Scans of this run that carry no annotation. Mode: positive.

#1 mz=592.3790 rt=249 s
#M/Z;Intensity
86.096;72
193.881;75
385.204;72
492.350;74
575.308;100

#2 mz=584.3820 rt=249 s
#M/Z;Intensity
114.095;22
241.157;26
309.220;24
323.232;32
341.253;32
354.241;20
357.284;18
436.280;37
439.336;19
440.315;32
549.368;38
566.392;100
567.264;18
567.398;34

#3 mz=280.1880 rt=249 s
#M/Z;Intensity
99.080;100
112.114;36
113.060;18
123.085;19
151.114;25
153.058;21
161.093;21
162.089;21
169.125;61
180.141;64
198.116;22
202.049;33
244.139;21
262.213;19

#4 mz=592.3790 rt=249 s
#M/Z;Intensity
492.351;100
492.369;72
562.423;87
575.263;79

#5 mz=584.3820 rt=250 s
#M/Z;Intensity
114.097;21
227.178;27
228.172;20
341.247;37
357.288;37
422.298;20
436.282;35
454.325;17
549.368;38
566.388;100
566.414;27
567.364;18
567.396;62
584.382;60

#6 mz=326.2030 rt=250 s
#M/Z;Intensity
104.106;4
111.081;5
112.112;100
114.092;9
123.083;6
156.138;8
198.110;13
199.075;4
227.057;5
244.073;6
244.094;4
267.165;6
269.137;10
308.227;11

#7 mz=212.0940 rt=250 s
#M/Z;Intensity
85.030;47
129.075;56
130.049;52
130.054;31
152.064;27
157.067;37
167.082;26
167.090;36
169.065;25
170.076;64
181.064;25
195.079;29
197.062;27
198.071;100

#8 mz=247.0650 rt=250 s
#M/Z;Intensity
83.086;18
107.049;100
107.090;17
120.081;29
120.086;14
121.099;14
149.095;20
149.102;24
160.115;27
165.108;73
166.084;65
166.093;37
187.078;24
202.119;19

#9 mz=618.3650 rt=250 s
#M/Z;Intensity
177.054;100
177.061;36
217.134;38
217.146;38
283.116;28
353.165;47
359.096;21
449.954;22
475.201;45
486.183;24
544.314;23
559.357;78
583.417;24
587.789;22

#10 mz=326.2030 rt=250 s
#M/Z;Intensity
97.082;4
112.112;100
114.093;6
116.035;4
123.078;7
198.113;23
198.123;6
226.146;5
244.097;13
269.133;15
269.145;6
280.233;4
308.221;8
309.233;6

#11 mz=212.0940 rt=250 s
#M/Z;Intensity
85.030;25
130.048;37
131.048;25
142.080;22
144.055;26
152.064;60
157.069;57
169.065;41
170.072;30
171.082;23
185.099;25
195.083;23
197.069;22
198.069;100

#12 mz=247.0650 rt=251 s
#M/Z;Intensity
92.059;15
107.051;100
107.059;20
112.114;17
120.082;14
132.082;17
133.104;19
145.074;14
146.097;25
148.076;19
148.116;19
165.101;32
166.089;66
230.111;21

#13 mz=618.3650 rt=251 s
#M/Z;Intensity
159.098;63
177.051;58
177.059;54
217.133;79
245.128;100
246.142;75
305.190;56
339.135;58
351.164;70
352.167;64
353.157;95
430.201;82
499.217;54
520.304;47

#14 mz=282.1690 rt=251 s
#M/Z;Intensity
83.085;28
109.064;25
112.114;100
123.085;30
126.125;41
126.133;43
137.098;32
164.110;25
165.094;41
183.102;26
200.138;27
264.228;28
265.195;29
282.169;51

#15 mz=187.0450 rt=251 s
#M/Z;Intensity
91.055;44
115.053;100
115.061;24
116.063;18
128.060;17
129.070;15
131.051;63
131.086;16
141.075;14
144.057;31
158.096;10
159.047;51
172.112;16
172.125;9

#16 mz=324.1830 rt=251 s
#M/Z;Intensity
105.068;10
112.112;100
123.078;19
144.069;12
153.093;10
155.071;12
167.071;43
184.102;16
242.137;17
243.083;11
243.121;13
266.218;10
267.119;20
307.162;14

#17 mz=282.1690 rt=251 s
#M/Z;Intensity
83.090;20
111.082;21
112.114;100
121.099;33
123.083;32
125.097;18
136.098;20
136.120;19
137.098;43
152.108;20
179.073;21
184.133;22
200.128;42
265.204;24

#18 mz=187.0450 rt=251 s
#M/Z;Intensity
91.055;36
115.055;100
116.056;12
116.063;18
128.068;11
129.070;13
131.050;20
141.072;12
144.060;50
145.064;12
158.096;23
159.045;39
172.087;17
172.111;73

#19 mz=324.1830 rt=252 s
#M/Z;Intensity
112.113;100
114.093;18
123.083;15
138.098;12
153.091;25
155.070;19
167.071;42
184.092;12
195.103;32
224.130;11
242.136;18
267.123;13
278.215;13
306.239;14

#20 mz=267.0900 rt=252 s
#M/Z;Intensity
83.085;18
93.073;21
107.079;18
108.081;25
109.105;19
110.061;29
112.111;39
120.080;100
128.074;17
133.103;33
150.130;20
175.074;19
208.172;17
250.225;17

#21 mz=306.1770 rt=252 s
#M/Z;Intensity
83.086;23
112.115;100
114.096;17
148.082;19
148.113;10
177.096;10
190.086;49
193.147;16
208.103;22
224.134;23
225.127;21
261.164;10
288.194;17
289.198;10

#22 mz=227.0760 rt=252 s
#M/Z;Intensity
79.054;9
100.078;11
103.060;7
105.070;60
107.050;47
111.045;27
115.055;10
117.063;7
133.062;9
133.069;8
145.077;100
146.078;8
182.153;30
198.140;8

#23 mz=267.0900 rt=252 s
#M/Z;Intensity
109.065;19
112.115;100
120.077;41
120.084;51
125.097;20
126.102;21
126.126;23
139.077;18
141.078;15
147.050;19
161.097;17
164.111;18
185.126;23
221.115;17

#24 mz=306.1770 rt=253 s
#M/Z;Intensity
83.089;17
112.111;100
112.118;83
114.091;43
120.084;21
134.096;16
148.077;15
163.096;15
166.126;15
190.089;42
193.155;18
206.121;16
224.130;58
289.202;17

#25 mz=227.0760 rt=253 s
#M/Z;Intensity
100.076;10
103.053;5
105.070;12
105.078;4
107.052;15
111.044;8
118.072;5
128.076;5
143.083;4
144.087;5
145.077;100
182.151;15
212.096;5

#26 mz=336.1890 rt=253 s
#M/Z;Intensity
83.089;13
112.112;100
112.119;31
113.115;16
217.132;12
226.123;18
237.019;16
245.109;12
254.142;14
255.036;15
278.216;30
318.209;14
319.214;16
319.236;12

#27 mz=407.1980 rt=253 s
#M/Z;Intensity
112.113;100
147.044;31
153.093;32
213.187;33
269.234;36
273.077;30
278.183;28
319.202;54
324.190;28
336.226;29
389.151;33
389.215;47
390.170;33
390.257;38

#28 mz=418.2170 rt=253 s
#M/Z;Intensity
110.110;7
126.055;19
144.065;7
190.122;8
208.133;34
208.143;11
209.133;7
244.162;7
382.224;58
383.229;7
400.233;100
401.231;16
401.246;8
418.213;16

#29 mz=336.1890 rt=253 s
#M/Z;Intensity
112.113;100
152.107;14
173.042;14
173.096;13
180.106;15
193.139;12
198.122;12
213.092;16
218.163;14
237.019;12
254.145;15
290.219;14
318.202;16
318.251;12

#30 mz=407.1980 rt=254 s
#M/Z;Intensity
112.112;60
159.123;57
205.110;74
250.185;58
254.217;54
279.190;73
319.202;83
325.148;68
336.215;62
336.228;59
350.202;63
389.209;69
390.231;75
390.269;100

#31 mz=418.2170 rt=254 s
#M/Z;Intensity
108.044;9
112.117;13
126.054;47
157.084;10
208.132;30
208.141;11
226.141;15
305.182;9
382.226;62
383.233;11
400.233;100
401.232;14
401.248;16
418.218;24

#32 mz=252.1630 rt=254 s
#M/Z;Intensity
93.072;14
94.065;18
94.070;8
95.051;37
110.097;31
112.076;64
112.084;9
134.096;19
138.133;8
152.107;84
153.090;9
194.156;46
234.186;100
235.191;14

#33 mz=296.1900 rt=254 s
#M/Z;Intensity
96.083;4
112.112;100
113.117;10
114.093;4
123.079;6
137.097;4
167.108;6
178.128;7
179.109;5
198.154;5
214.082;9
214.090;20
214.145;9
215.121;4

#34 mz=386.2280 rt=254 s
#M/Z;Intensity
87.047;16
112.113;23
114.092;100
166.126;10
168.106;10
184.135;8
185.120;10
186.110;20
228.161;6
256.154;9
270.194;6
279.217;8
368.259;9
386.231;9

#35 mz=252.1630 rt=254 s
#M/Z;Intensity
93.070;10
94.066;23
95.051;39
110.098;30
111.080;10
112.077;59
134.098;19
138.129;6
152.107;85
153.092;9
153.103;5
194.154;52
234.186;100
235.190;13

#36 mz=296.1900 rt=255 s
#M/Z;Intensity
112.113;100
123.081;6
180.139;6
214.087;21
215.121;11

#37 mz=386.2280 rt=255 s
#M/Z;Intensity
87.049;5
112.111;17
114.093;100
131.122;6
166.124;5
168.104;5
184.138;6
185.122;6
186.118;10
228.158;5
237.167;6
256.156;15
258.146;6
338.155;6

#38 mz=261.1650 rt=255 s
#M/Z;Intensity
112.112;5
122.097;100
123.105;5
134.090;5
134.098;15
145.102;7
161.070;4
161.107;4
162.092;47
163.092;5
179.080;12
179.094;4
179.121;20
180.138;9

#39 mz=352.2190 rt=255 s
#M/Z;Intensity
97.065;34
112.112;100
112.120;49
121.038;29
121.045;26
123.084;29
160.112;31
172.128;31
271.206;31
281.219;65
295.162;34
334.148;35
334.237;49
335.166;44

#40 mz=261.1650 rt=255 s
#M/Z;Intensity
122.097;100
123.101;9
134.097;13
162.092;44
163.096;4
179.078;5
179.086;4
179.117;11
179.126;8
180.107;4
180.138;4

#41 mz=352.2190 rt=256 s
#M/Z;Intensity
112.109;86
112.117;100
121.041;65
123.078;38
125.078;42
149.025;39
234.149;37
242.192;38
251.146;38
270.099;38
295.121;38
317.142;43
334.233;45
335.157;57

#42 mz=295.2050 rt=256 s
#M/Z;Intensity
107.084;12
107.092;10
112.114;100
121.100;16
123.081;13
133.103;9
149.096;25
167.108;38
168.116;9
196.135;38
214.087;36
214.145;15
237.111;11
277.227;13

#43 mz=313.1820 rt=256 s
#M/Z;Intensity
93.072;13
112.077;70
112.083;16
112.113;81
113.115;18
114.091;20
121.101;33
121.107;15
130.088;28
131.081;15
135.081;100
166.123;26
232.094;27
296.186;70

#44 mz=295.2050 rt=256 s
#M/Z;Intensity
112.113;100
121.067;14
121.103;20
123.081;18
133.104;11
137.095;13
149.097;12
167.106;25
167.115;24
178.124;17
196.131;24
196.140;13
214.087;47
214.144;18

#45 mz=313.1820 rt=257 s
#M/Z;Intensity
95.088;15
98.061;20
112.076;56
112.114;85
114.093;65
130.085;16
135.081;100
138.127;30
156.142;15
184.133;17
232.133;18
268.190;17
296.181;33
296.198;22

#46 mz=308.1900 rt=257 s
#M/Z;Intensity
83.087;45
109.070;47
112.110;100
112.117;100
112.121;40
122.100;55
123.080;47
137.068;43
173.096;42
191.101;42
191.115;46
226.116;56
226.150;41
290.206;46

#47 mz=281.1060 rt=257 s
#M/Z;Intensity
83.086;31
92.060;29
94.072;42
112.115;100
149.023;34
156.076;28
165.095;29
165.991;25
199.149;30
200.083;30
223.094;27
240.102;56
264.207;28
266.111;49

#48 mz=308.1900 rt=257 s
#M/Z;Intensity
112.108;27
112.115;100
121.104;16
163.116;16
166.125;16
190.112;15
191.108;30
209.049;16
209.132;25
226.121;25
226.134;28
246.228;27
248.205;45
290.203;16

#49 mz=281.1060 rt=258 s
#M/Z;Intensity
112.116;70
123.082;24
147.088;25
153.099;32
159.117;37
181.098;30
198.099;29
199.087;25
200.083;47
223.142;26
236.169;25
240.104;100
264.146;33
266.115;53

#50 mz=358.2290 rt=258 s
#M/Z;Intensity
138.128;6
166.123;45
167.127;5
184.133;100
185.137;7
258.169;12
276.180;6

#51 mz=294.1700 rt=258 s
#M/Z;Intensity
83.085;14
108.085;28
109.066;18
109.074;15
112.113;100
123.081;18
126.128;18
147.073;13
150.127;13
176.148;16
190.152;14
190.162;33
205.185;36
248.205;27

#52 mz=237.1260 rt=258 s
#M/Z;Intensity
107.077;21
110.097;21
111.103;19
126.057;45
134.096;75
135.081;28
148.092;24
148.110;100
149.094;25
149.112;20
155.125;20
156.064;25
192.083;19
193.072;21

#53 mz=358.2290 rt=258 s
#M/Z;Intensity
138.129;5
166.123;45
184.133;100
185.140;6
258.167;7
276.182;7

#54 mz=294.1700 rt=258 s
#M/Z;Intensity
83.085;34
108.088;28
109.070;32
112.112;96
112.121;28
124.110;37
149.097;30
150.126;37
190.160;100
205.183;50
237.109;46
248.205;33
276.202;35
294.169;27

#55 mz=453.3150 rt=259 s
#M/Z;Intensity
100.112;9
112.112;14
114.089;9
209.158;11
209.170;31
210.148;30
226.192;22
228.157;6
326.278;9
336.229;25
337.232;8
435.334;100
436.266;7
436.339;40

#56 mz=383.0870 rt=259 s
#M/Z;Intensity
97.066;12
98.077;16
112.113;100
123.082;13
143.031;8
209.121;10
249.059;8
284.133;12
293.084;17
323.098;37
353.107;30
365.199;10
366.230;19
366.249;8

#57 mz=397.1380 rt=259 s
#M/Z;Intensity
109.067;7
112.112;54
114.093;8
149.022;34
149.033;13
160.989;6
199.075;10
207.065;100
208.071;7
265.091;7
265.110;20
309.180;8
391.241;6
397.141;14

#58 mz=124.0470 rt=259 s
#M/Z;Intensity
55.060;17
77.040;55
80.050;77
80.060;63
81.055;37
81.061;84
94.064;100
95.072;20
96.080;74
96.090;27
106.061;20
108.044;59
109.054;28
122.061;60

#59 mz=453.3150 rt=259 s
#M/Z;Intensity
100.114;13
112.111;7
114.089;5
182.156;5
209.166;54
210.151;39
226.194;15
228.160;8
322.245;5
326.280;12
336.229;32
337.231;5
435.334;100
436.339;29

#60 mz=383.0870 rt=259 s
#M/Z;Intensity
83.085;7
112.113;100
123.080;7
204.062;7
263.077;6
279.071;7
293.089;19
301.113;7
323.094;24
323.111;7
353.096;11
353.110;29
354.114;8
366.217;8

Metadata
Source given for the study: cover crops
Preparation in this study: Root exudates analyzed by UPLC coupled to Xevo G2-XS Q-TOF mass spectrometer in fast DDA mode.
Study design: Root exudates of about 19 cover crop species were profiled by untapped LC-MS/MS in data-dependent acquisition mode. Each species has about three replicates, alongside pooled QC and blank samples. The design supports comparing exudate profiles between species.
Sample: material: root exudate
Data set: CoverCrop RootExudates LCMS/MS DDA
